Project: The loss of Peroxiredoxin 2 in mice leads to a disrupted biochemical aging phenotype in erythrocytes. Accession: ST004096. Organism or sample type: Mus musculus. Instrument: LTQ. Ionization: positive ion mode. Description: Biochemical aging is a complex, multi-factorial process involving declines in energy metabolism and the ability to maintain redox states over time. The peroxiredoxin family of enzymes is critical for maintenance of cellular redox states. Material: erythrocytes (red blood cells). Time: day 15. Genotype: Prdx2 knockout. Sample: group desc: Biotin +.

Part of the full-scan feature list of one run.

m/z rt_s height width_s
504.2 200 8.1e3 3
412.5 201 1.4e4 2
332.1 201 6.5e3 8
583.4 201 6.3e3 2
270.2 201 1.2e4 5
372.0 201 6.4e3 3
411.1 202 5.0e4 6
230.1 202 1.0e4 20
494.0 202 8.8e3 3
413.3 203 1.0e4 3
810.5 203 7.2e3 4
174.2 203 3.6e4 21
211.1 204 2.0e4 20
318.1 204 1.1e4 3
284.2 204 1.2e4 12
341.1 204 8.3e3 2
126.2 204 8.1e3 19
282.2 205 9.6e3 9
192.1 205 4.1e4 3
608.3 205 3.4e4 2
175.0 205 3.3e4 22
316.1 205 1.1e4 5
422.2 205 6.3e3 2
146.1 206 2.0e4 6
622.3 206 2.7e4 2
216.2 206 2.1e4 20
378.0 206 2.0e4 2
383.4 206 1.4e4 8
384.2 206 1.2e4 3
320.2 206 8.8e3 2
361.1 206 7.6e3 7
389.3 206 7.0e3 3
548.4 206 6.7e3 2
344.1 207 6.5e3 8
176.1 208 3.9e4 5
159.1 208 2.6e4 7
208.1 208 2.4e4 35
158.2 208 1.7e4 13
407.4 208 1.5e4 15
412.8 208 1.3e4 10
191.1 208 2.1e4 21
128.2 209 1.6e4 4
409.2 209 1.1e4 4
114.2 209 3.8e4 49
233.3 209 2.8e4 14
272.1 209 1.2e4 5
805.9 209 7.0e3 3
439.2 209 6.4e3 5
464.1 210 4.4e4 4
464.0 210 6.1e4 3
177.0 210 2.7e4 34
209.0 210 2.3e4 21
141.2 210 1.9e4 5
409.7 210 1.7e4 5
811.2 210 1.4e4 7
335.1 210 1.2e4 4
408.7 210 1.0e4 2
286.1 210 9.1e3 19
652.3 210 2.6e4 2
441.2 210 9.8e3 3
345.2 210 6.4e3 4
440.1 210 6.2e3 3
333.1 210 6.0e3 6
410.8 211 3.3e4 8
666.3 211 1.7e4 1
370.3 211 9.7e3 2
342.2 211 8.7e3 4
389.3 211 1.5e4 3
155.1 212 2.6e4 9
225.1 212 1.9e4 11
290.1 212 1.7e4 9
454.0 212 1.7e4 8
611.9 212 1.3e4 2
311.3 212 1.0e4 3
453.1 212 8.2e3 2
432.2 212 7.2e3 1
418.3 213 6.0e4 4
427.2 213 3.9e4 3
241.0 213 3.3e4 2
428.1 213 2.3e4 3
308.2 213 1.4e4 4
431.1 213 1.3e4 4
589.8 213 1.2e4 4
608.1 213 9.2e3 4
580.1 213 6.1e4 2
595.9 213 5.4e4 2
424.2 213 4.4e4 3
227.9 213 3.2e4 2
594.1 213 3.2e4 3
376.3 213 2.6e4 3
289.1 213 2.5e4 4
429.2 213 2.1e4 3
337.2 213 1.9e4 3
281.1 213 1.6e4 7
405.2 213 1.6e4 3
564.1 213 1.5e4 2
317.1 213 1.4e4 3
600.0 213 1.4e4 2
386.2 213 1.2e4 3
602.2 213 1.2e4 3
331.1 213 1.2e4 6
460.4 213 1.2e4 2
381.4 213 1.1e4 3
461.3 213 1.1e4 3
294.1 213 1.0e4 4
810.2 213 6.9e3 4
442.2 213 6.7e3 4
314.9 213 5.4e4 2
376.6 213 5.1e4 3
426.2 213 4.3e4 3
359.4 213 4.0e4 4
449.1 213 4.0e4 3
316.0 213 4.0e4 2
595.0 213 3.9e4 2
233.0 213 3.9e4 2
314.1 213 3.0e4 2
220.1 213 2.7e4 4
422.4 213 2.7e4 3
399.2 213 2.5e4 3
226.1 213 2.5e4 4
593.9 213 2.4e4 3
327.5 213 1.9e4 1
563.1 213 1.7e4 2
398.2 213 1.7e4 4
598.9 213 1.6e4 2
469.0 213 1.4e4 3
381.0 213 1.2e4 3
584.0 213 1.2e4 3
605.6 213 1.0e4 2
500.3 213 8.0e3 3
712.6 213 7.9e3 4
495.7 213 7.9e3 3
375.3 213 7.1e3 7
433.2 213 6.6e3 5
663.4 213 6.4e3 2
628.2 213 6.4e3 4
536.1 213 6.3e3 6
517.0 213 6.1e3 4
219.1 214 5.4e4 3
447.8 214 3.8e4 2
596.8 214 3.6e4 3
609.9 214 2.5e4 2
443.3 214 2.3e4 2
448.7 214 2.3e4 2
592.9 214 2.1e4 3
291.1 214 1.8e4 3
449.6 214 1.6e4 2
409.0 214 1.5e4 14
115.2 214 1.4e4 24
520.1 214 1.1e4 7
358.1 214 1.1e4 3
277.1 214 1.0e4 15
759.0 214 6.8e3 4
604.2 214 6.2e3 2
578.1 214 3.4e4 3
463.4 214 3.1e4 4
610.5 214 2.9e4 3
430.2 214 1.6e4 3
452.1 214 1.2e4 3
604.9 214 9.2e3 4
336.2 214 9.1e3 7
413.9 214 8.6e3 2
529.0 214 7.3e3 2
329.5 215 2.6e4 5
357.1 215 2.6e4 3
311.1 215 2.1e4 4
312.0 215 2.0e4 5
413.0 215 1.6e4 2
307.1 215 1.6e4 5
310.1 215 1.4e4 3
140.2 215 1.3e4 5
333.0 215 1.1e4 4
439.2 215 9.6e3 2
456.4 215 8.8e3 6
813.4 215 7.9e3 2
459.0 215 7.1e3 4
283.1 215 2.6e4 4
298.0 215 2.0e4 6
696.3 215 1.7e4 2
296.2 215 1.6e4 6
306.2 215 8.9e3 4
348.9 215 6.4e3 2
364.1 215 1.9e4 2
365.2 215 1.1e4 2
710.4 215 9.8e3 2
372.2 215 6.7e3 2
119.1 216 1.6e4 10
441.3 216 1.4e4 3
453.3 216 8.8e3 3
263.1 217 1.2e4 6
343.2 217 1.9e4 2
810.8 217 1.7e4 4
344.2 217 1.5e4 2
262.1 217 1.1e4 4
345.3 217 8.0e3 3
334.2 217 7.7e3 3
342.3 217 6.9e3 6
329.9 218 2.5e4 12
144.2 218 1.1e4 7
295.2 218 1.0e4 10
